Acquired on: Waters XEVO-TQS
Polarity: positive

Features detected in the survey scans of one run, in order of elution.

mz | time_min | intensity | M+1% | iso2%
74.386 | 1.59 | 1.7e6 | - | -
173.402 | 1.59 | 1.5e6 | - | -
138.839 | 1.59 | 1.3e6 | - | -
176.090 | 1.60 | 2.9e6 | - | -
174.042 | 1.60 | 2.6e6 | - | -
118.613 | 1.60 | 2.6e6 | - | -
180.570 | 1.60 | 2.4e6 | - | -
121.814 | 1.60 | 2.3e6 | - | -
177.754 | 1.60 | 1.9e6 | - | -
139.415 | 1.60 | 1.9e6 | - | -
178.138 | 1.60 | 1.8e6 | - | -
178.970 | 1.60 | 1.7e6 | - | -
159.449 | 1.60 | 1.6e6 | - | -
177.690 | 1.62 | 2.3e6 | - | -
217.181 | 1.62 | 2.0e6 | - | -
120.790 | 1.62 | 1.9e6 | - | -
115.861 | 1.62 | 1.7e6 | - | -
133.847 | 1.62 | 1.7e6 | - | -
122.198 | 1.64 | 2.6e6 | - | -
226.590 | 1.64 | 2.3e6 | - | -
194.908 | 1.64 | 1.9e6 | - | -
173.914 | 1.64 | 1.9e6 | - | -
134.295 | 1.64 | 1.6e6 | - | -
202.588 | 1.65 | 3.0e6 | - | -
98.324 | 1.65 | 2.6e6 | - | -
176.282 | 1.65 | 2.0e6 | - | -
194.716 | 1.65 | 1.9e6 | - | -
202.460 | 1.67 | 3.0e6 | - | -
118.998 | 1.67 | 2.5e6 | - | -
121.750 | 1.67 | 2.4e6 | - | -
143.063 | 1.67 | 2.2e6 | - | -
180.506 | 1.67 | 2.1e6 | - | -
146.840 | 1.69 | 2.7e6 | - | -
177.626 | 1.69 | 2.2e6 | - | -
184.155 | 1.69 | 2.2e6 | - | -
180.378 | 1.69 | 2.0e6 | - | -
227.294 | 1.69 | 1.8e6 | - | -
194.588 | 1.69 | 1.4e6 | - | -
177.818 | 1.69 | 1.4e6 | - | -
131.991 | 1.69 | 1.3e6 | - | -
142.551 | 1.70 | 2.7e6 | - | -
120.854 | 1.70 | 2.2e6 | - | -
216.925 | 1.70 | 2.2e6 | - | -
146.968 | 1.70 | 1.8e6 | - | -
173.530 | 1.70 | 1.7e6 | - | -
132.375 | 1.70 | 1.7e6 | - | -
238.687 | 1.70 | 1.7e6 | - | -
203.676 | 1.70 | 1.6e6 | - | -
175.578 | 1.72 | 2.9e6 | - | -
131.607 | 1.72 | 1.7e6 | - | -
183.899 | 1.72 | 1.6e6 | - | -
110.869 | 1.74 | 3.1e6 | - | -
142.871 | 1.74 | 3.0e6 | - | -
161.689 | 1.74 | 2.5e6 | - | -
122.262 | 1.74 | 2.3e6 | - | -
122.134 | 1.74 | 2.2e6 | - | -
120.598 | 1.74 | 2.1e6 | - | -
150.296 | 1.74 | 1.9e6 | - | -
180.442 | 1.74 | 1.7e6 | - | -
138.519 | 1.74 | 1.6e6 | - | -
162.073 | 1.75 | 2.6e6 | - | -
159.513 | 1.75 | 2.5e6 | - | -
137.495 | 1.75 | 2.4e6 | - | -
116.309 | 1.75 | 2.0e6 | - | -
173.850 | 1.75 | 1.8e6 | - | -
161.433 | 1.77 | 2.9e6 | - | -
147.032 | 1.77 | 2.0e6 | - | -
146.520 | 1.77 | 2.0e6 | - | -
218.013 | 1.77 | 1.9e6 | - | -
121.046 | 1.79 | 3.0e6 | - | -
194.780 | 1.79 | 2.5e6 | - | -
111.061 | 1.79 | 2.3e6 | - | -
142.807 | 1.79 | 2.2e6 | - | -
256.865 | 1.79 | 2.1e6 | - | -
173.978 | 1.79 | 2.0e6 | - | -
129.942 | 1.79 | 2.0e6 | - | -
219.294 | 1.79 | 1.6e6 | - | -
117.909 | 1.79 | 1.4e6 | - | -
161.817 | 1.80 | 2.7e6 | - | -
256.417 | 1.80 | 2.5e6 | - | -
146.712 | 1.80 | 2.3e6 | - | -
111.253 | 1.80 | 2.3e6 | - | -
300.964 | 1.80 | 2.0e6 | - | -
216.477 | 1.80 | 1.9e6 | - | -
121.558 | 1.80 | 1.8e6 | - | -
143.127 | 1.80 | 1.8e6 | - | -
118.485 | 1.80 | 1.7e6 | - | -
260.705 | 1.82 | 2.9e6 | - | -
120.790 | 1.82 | 2.4e6 | - | -
178.586 | 1.82 | 2.3e6 | - | -
178.778 | 1.82 | 2.3e6 | - | -
257.057 | 1.82 | 2.2e6 | - | -
194.844 | 1.82 | 2.0e6 | - | -
146.584 | 1.82 | 1.9e6 | - | -
173.722 | 1.82 | 1.8e6 | - | -
174.106 | 1.82 | 1.7e6 | - | -
202.012 | 1.82 | 1.7e6 | - | -
133.975 | 1.82 | 1.6e6 | - | -
162.329 | 1.82 | 1.6e6 | - | -
256.481 | 1.84 | 2.4e6 | - | -
180.506 | 1.84 | 2.0e6 | - | -
121.110 | 1.84 | 1.8e6 | - | -
171.162 | 1.84 | 1.7e6 | - | -
146.776 | 1.84 | 1.4e6 | - | -
135.255 | 1.85 | 2.6e6 | - | -
177.946 | 1.85 | 2.0e6 | - | -
178.074 | 1.85 | 2.0e6 | - | -
192.155 | 1.87 | 2.5e6 | - | -
159.577 | 1.87 | 2.4e6 | - | -
138.775 | 1.87 | 2.4e6 | - | -
195.036 | 1.87 | 2.3e6 | - | -
218.333 | 1.87 | 1.8e6 | - | -
162.201 | 1.87 | 1.8e6 | - | -
217.885 | 1.87 | 1.6e6 | - | -
300.388 | 1.87 | 1.2e6 | - | -
139.095 | 1.89 | 2.9e6 | - | -
120.982 | 1.89 | 2.6e6 | - | -
98.324 | 1.89 | 2.5e6 | - | -
216.605 | 1.89 | 2.4e6 | - | -
110.997 | 1.89 | 2.4e6 | - | -
119.126 | 1.89 | 2.3e6 | - | -
61.329 | 1.90 | 3.7e6 | - | -
227.102 | 1.90 | 2.8e6 | - | -
274.594 | 1.90 | 1.6e6 | - | -
118.101 | 1.90 | 1.3e6 | - | -
278.370 | 1.92 | 2.6e6 | - | -
138.199 | 1.92 | 2.4e6 | - | -
138.455 | 1.92 | 2.3e6 | - | -
138.263 | 1.92 | 2.2e6 | - | -
118.549 | 1.92 | 2.1e6 | - | -
143.191 | 1.92 | 1.9e6 | - | -
179.098 | 1.92 | 1.7e6 | - | -
256.609 | 1.94 | 3.0e6 | - | -
150.168 | 1.94 | 3.0e6 | - | -
279.266 | 1.94 | 2.6e6 | - | -
161.497 | 1.94 | 2.1e6 | - | -
146.456 | 1.94 | 2.0e6 | - | -
121.174 | 1.94 | 2.0e6 | - | -
191.451 | 1.94 | 1.6e6 | - | -
183.771 | 1.96 | 2.7e6 | - | -
173.466 | 1.96 | 2.1e6 | - | -
130.070 | 1.96 | 2.0e6 | - | -
162.009 | 1.97 | 2.1e6 | - | -
133.847 | 1.97 | 1.9e6 | - | -
178.202 | 1.97 | 1.9e6 | - | -
142.487 | 1.97 | 1.8e6 | - | -
160.345 | 1.99 | 2.9e6 | - | -
177.882 | 1.99 | 2.6e6 | - | -
146.712 | 1.99 | 2.1e6 | - | -
163.609 | 1.99 | 2.0e6 | - | -
146.840 | 1.99 | 1.8e6 | - | -
147.096 | 1.99 | 1.4e6 | - | -
161.689 | 2.01 | 2.8e6 | - | -
202.460 | 2.01 | 2.3e6 | - | -
190.299 | 2.01 | 2.0e6 | - | -
139.671 | 2.01 | 2.0e6 | - | -
217.245 | 2.01 | 1.4e6 | - | -
256.673 | 2.02 | 2.3e6 | - | -
74.386 | 2.02 | 1.9e6 | - | -
184.219 | 2.02 | 1.6e6 | - | -
201.756 | 2.02 | 1.5e6 | - | -
142.743 | 2.04 | 2.3e6 | - | -
176.282 | 2.04 | 2.1e6 | - | -
260.705 | 2.04 | 2.0e6 | - | -
226.654 | 2.04 | 1.7e6 | - | -
178.650 | 2.06 | 2.7e6 | - | -
110.933 | 2.06 | 2.5e6 | - | -
149.464 | 2.06 | 2.3e6 | - | -
131.991 | 2.06 | 1.7e6 | - | -
120.342 | 2.06 | 1.5e6 | - | -
162.265 | 2.06 | 1.5e6 | - | -
129.878 | 2.06 | 1.3e6 | - | -
159.321 | 2.07 | 3.3e6 | - | -
216.541 | 2.07 | 2.6e6 | - | -
194.972 | 2.07 | 2.2e6 | - | -
159.449 | 2.07 | 2.0e6 | - | -
148.312 | 2.07 | 1.8e6 | - | -
256.993 | 2.07 | 1.5e6 | - | -
130.198 | 2.07 | 1.4e6 | - | -
180.442 | 2.09 | 3.0e6 | - | -
137.431 | 2.09 | 2.5e6 | - | -
194.780 | 2.09 | 2.1e6 | - | -
138.199 | 2.11 | 3.5e6 | - | -
138.007 | 2.11 | 3.4e6 | - | -
161.753 | 2.11 | 2.7e6 | - | -
191.579 | 2.11 | 2.6e6 | - | -
118.870 | 2.11 | 2.3e6 | - | -
175.450 | 2.11 | 2.2e6 | - | -
120.278 | 2.11 | 1.8e6 | - | -
183.835 | 2.11 | 1.8e6 | - | -
133.527 | 2.11 | 1.6e6 | - | -
180.954 | 2.12 | 2.6e6 | - | -
111.061 | 2.12 | 2.4e6 | - | -
256.353 | 2.12 | 2.1e6 | - | -
142.935 | 2.12 | 2.1e6 | - | -
146.584 | 2.12 | 1.7e6 | - | -
178.970 | 2.12 | 1.6e6 | - | -
134.039 | 2.12 | 1.4e6 | - | -
160.153 | 2.14 | 2.4e6 | - | -
176.218 | 2.14 | 2.4e6 | - | -
161.881 | 2.14 | 2.1e6 | - | -
122.198 | 2.14 | 1.9e6 | - | -
176.090 | 2.16 | 2.7e6 | - | -
132.439 | 2.16 | 2.5e6 | - | -
218.333 | 2.16 | 2.0e6 | - | -
118.678 | 2.16 | 1.9e6 | - | -
217.821 | 2.16 | 1.5e6 | - | -
162.329 | 2.16 | 1.5e6 | - | -
192.859 | 2.16 | 1.4e6 | - | -
159.641 | 2.17 | 3.2e6 | - | -
178.010 | 2.17 | 2.2e6 | - | -
178.842 | 2.17 | 2.0e6 | - | -
138.519 | 2.17 | 1.8e6 | - | -
150.360 | 2.17 | 1.7e6 | - | -
150.232 | 2.17 | 1.7e6 | - | -
180.378 | 2.17 | 1.5e6 | - | -
191.643 | 2.19 | 2.8e6 | - | -
143.063 | 2.19 | 2.7e6 | - | -
181.146 | 2.19 | 2.6e6 | - | -
194.716 | 2.19 | 2.0e6 | - | -
118.549 | 2.19 | 1.9e6 | - | -
133.975 | 2.19 | 1.8e6 | - | -
216.733 | 2.21 | 2.6e6 | - | -
139.735 | 2.21 | 2.0e6 | - | -
120.598 | 2.21 | 1.8e6 | - | -
118.998 | 2.21 | 1.6e6 | - | -
274.658 | 2.21 | 1.5e6 | - | -
316.005 | 2.22 | 3.9e6 | - | -
315.941 | 2.22 | 3.7e6 | - | -
315.685 | 2.22 | 3.3e6 | - | -
316.197 | 2.22 | 3.2e6 | - | -
120.662 | 2.22 | 2.2e6 | - | -
111.189 | 2.22 | 1.9e6 | - | -
256.993 | 2.22 | 1.8e6 | - | -
180.890 | 2.24 | 3.3e6 | - | -
159.705 | 2.24 | 2.8e6 | - | -
159.769 | 2.24 | 2.6e6 | - | -
256.673 | 2.24 | 2.2e6 | - | -
110.485 | 2.24 | 1.5e6 | - | -
316.133 | 2.26 | 3.3e6 | - | -
316.069 | 2.26 | 3.2e6 | - | -
316.261 | 2.26 | 3.0e6 | - | -
120.534 | 2.26 | 2.9e6 | - | -
150.296 | 2.26 | 2.6e6 | - | -
316.325 | 2.26 | 2.5e6 | - | -
125.078 | 2.26 | 2.5e6 | - | -
216.669 | 2.26 | 2.4e6 | - | -
121.686 | 2.26 | 2.3e6 | - | -
131.799 | 2.26 | 2.1e6 | - | -
316.453 | 2.26 | 1.9e6 | - | -
315.877 | 2.27 | 3.8e6 | - | -
315.749 | 2.27 | 3.7e6 | - | -
315.621 | 2.27 | 3.1e6 | - | -
315.813 | 2.27 | 2.9e6 | - | -
161.561 | 2.27 | 2.6e6 | - | -
177.370 | 2.27 | 2.5e6 | - | -
216.605 | 2.27 | 2.5e6 | - | -
120.982 | 2.27 | 1.8e6 | - | -
162.137 | 2.27 | 1.7e6 | - | -
177.690 | 2.27 | 1.6e6 | - | -
202.652 | 2.29 | 3.2e6 | - | -
116.309 | 2.29 | 2.5e6 | - | -
162.009 | 2.29 | 2.4e6 | - | -
202.396 | 2.29 | 2.3e6 | - | -
219.294 | 2.29 | 2.0e6 | - | -
173.594 | 2.29 | 2.0e6 | - | -
178.586 | 2.29 | 1.9e6 | - | -
194.908 | 2.29 | 1.9e6 | - | -
178.202 | 2.29 | 1.7e6 | - | -
164.057 | 2.29 | 1.7e6 | - | -
124.758 | 2.29 | 1.6e6 | - | -
118.485 | 2.29 | 1.5e6 | - | -
174.106 | 2.31 | 3.5e6 | - | -
175.898 | 2.31 | 3.2e6 | - | -
120.854 | 2.31 | 2.6e6 | - | -
61.329 | 2.31 | 2.5e6 | - | -
173.978 | 2.31 | 2.2e6 | - | -
316.389 | 2.31 | 2.1e6 | - | -
159.513 | 2.31 | 1.8e6 | - | -
131.735 | 2.31 | 1.5e6 | - | -
300.900 | 2.31 | 1.5e6 | - | -
133.719 | 2.31 | 1.4e6 | - | -
260.641 | 2.31 | 1.2e6 | - | -
131.351 | 2.32 | 3.0e6 | - | -
192.219 | 2.32 | 2.8e6 | - | -
175.322 | 2.32 | 2.4e6 | - | -
179.034 | 2.32 | 1.6e6 | - | -
162.201 | 2.32 | 1.5e6 | - | -
227.358 | 2.34 | 2.4e6 | - | -
111.189 | 2.34 | 2.3e6 | - | -
121.110 | 2.34 | 2.1e6 | - | -
140.119 | 2.34 | 1.8e6 | - | -
195.036 | 2.36 | 2.3e6 | - | -
142.487 | 2.36 | 2.3e6 | - | -
194.716 | 2.36 | 1.4e6 | - | -
161.625 | 2.37 | 2.3e6 | - | -
173.658 | 2.37 | 2.2e6 | - | -
174.170 | 2.37 | 2.2e6 | - | -
119.126 | 2.37 | 2.1e6 | - | -
124.950 | 2.37 | 2.1e6 | - | -
142.807 | 2.37 | 1.7e6 | - | -
173.722 | 2.37 | 1.7e6 | - | -
177.626 | 2.39 | 2.5e6 | - | -
139.415 | 2.39 | 2.5e6 | - | -
121.878 | 2.39 | 2.1e6 | - | -
192.283 | 2.39 | 1.5e6 | - | -
204.060 | 2.39 | 1.5e6 | - | -
119.062 | 2.41 | 2.6e6 | - | -
121.622 | 2.41 | 2.6e6 | - | -
118.934 | 2.41 | 2.0e6 | - | -
274.786 | 2.41 | 1.9e6 | - | -
300.580 | 2.41 | 1.5e6 | - | -
177.946 | 2.42 | 2.3e6 | - | -
178.842 | 2.42 | 2.3e6 | - | -
161.881 | 2.42 | 2.3e6 | - | -
183.963 | 2.42 | 2.0e6 | - | -
300.836 | 2.42 | 1.8e6 | - | -
174.298 | 2.42 | 1.6e6 | - | -
261.153 | 2.42 | 1.5e6 | - | -
139.671 | 2.42 | 1.5e6 | - | -
176.282 | 2.44 | 2.2e6 | - | -
218.333 | 2.44 | 1.7e6 | - | -
131.927 | 2.44 | 1.6e6 | - | -
115.861 | 2.44 | 1.6e6 | - | -
146.584 | 2.46 | 2.4e6 | - | -
202.396 | 2.46 | 1.8e6 | - | -
74.386 | 2.46 | 1.8e6 | - | -
300.324 | 2.46 | 1.6e6 | - | -
149.336 | 2.46 | 1.5e6 | - | -
122.070 | 2.47 | 2.7e6 | - | -
216.477 | 2.47 | 2.1e6 | - | -
110.677 | 2.47 | 2.0e6 | - | -
139.607 | 2.47 | 1.9e6 | - | -
193.051 | 2.47 | 1.9e6 | - | -
142.551 | 2.47 | 1.5e6 | - | -
217.501 | 2.47 | 1.4e6 | - | -
121.558 | 2.47 | 1.3e6 | - | -
202.524 | 2.49 | 2.3e6 | - | -
110.613 | 2.49 | 2.2e6 | - | -
256.737 | 2.49 | 1.9e6 | - | -
139.223 | 2.49 | 1.9e6 | - | -
191.259 | 2.51 | 3.0e6 | - | -
217.245 | 2.51 | 2.4e6 | - | -
161.817 | 2.51 | 2.3e6 | - | -
178.778 | 2.51 | 2.3e6 | - | -
132.439 | 2.51 | 2.2e6 | - | -
257.057 | 2.51 | 2.1e6 | - | -
183.835 | 2.51 | 2.1e6 | - | -
163.353 | 2.51 | 1.9e6 | - | -
122.262 | 2.51 | 1.8e6 | - | -
110.549 | 2.51 | 1.7e6 | - | -
238.815 | 2.51 | 1.7e6 | - | -
142.615 | 2.52 | 2.5e6 | - | -
178.010 | 2.52 | 2.2e6 | - | -
282.723 | 2.52 | 1.8e6 | - | -
183.643 | 2.52 | 1.7e6 | - | -
161.561 | 2.52 | 1.6e6 | - | -
226.526 | 2.54 | 2.9e6 | - | -
177.946 | 2.54 | 2.9e6 | - | -
217.117 | 2.54 | 2.8e6 | - | -
173.914 | 2.54 | 2.2e6 | - | -
142.935 | 2.54 | 2.2e6 | - | -
175.386 | 2.54 | 2.1e6 | - | -
178.906 | 2.54 | 1.7e6 | - | -
139.799 | 2.54 | 1.4e6 | - | -
137.431 | 2.56 | 2.4e6 | - | -
173.594 | 2.56 | 2.0e6 | - | -
217.949 | 2.56 | 1.5e6 | - | -
181.018 | 2.57 | 3.0e6 | - | -
110.805 | 2.57 | 2.6e6 | - | -
191.387 | 2.57 | 2.4e6 | - | -
175.578 | 2.57 | 2.3e6 | - | -
143.191 | 2.57 | 2.2e6 | - | -
139.927 | 2.57 | 1.8e6 | - | -
183.771 | 2.59 | 3.0e6 | - | -
162.201 | 2.59 | 2.6e6 | - | -
159.641 | 2.59 | 2.3e6 | - | -
216.541 | 2.59 | 2.1e6 | - | -
159.385 | 2.59 | 2.0e6 | - | -
177.498 | 2.59 | 1.8e6 | - | -
138.071 | 2.61 | 3.2e6 | - | -
180.442 | 2.61 | 2.8e6 | - | -
116.309 | 2.61 | 2.7e6 | - | -
122.006 | 2.61 | 2.6e6 | - | -
160.089 | 2.61 | 2.4e6 | - | -
133.271 | 2.62 | 2.6e6 | - | -
143.063 | 2.62 | 2.5e6 | - | -
148.312 | 2.62 | 2.5e6 | - | -
132.759 | 2.64 | 3.4e6 | - | -
159.833 | 2.64 | 2.8e6 | - | -
177.882 | 2.64 | 1.9e6 | - | -
161.753 | 2.66 | 2.7e6 | - | -
138.967 | 2.66 | 2.5e6 | - | -
178.650 | 2.66 | 2.2e6 | - | -
174.106 | 2.66 | 2.2e6 | - | -
217.821 | 2.66 | 2.1e6 | - | -
191.451 | 2.66 | 1.9e6 | - | -
203.228 | 2.66 | 1.8e6 | - | -
217.757 | 2.66 | 1.5e6 | - | -
132.503 | 2.67 | 3.5e6 | - | -
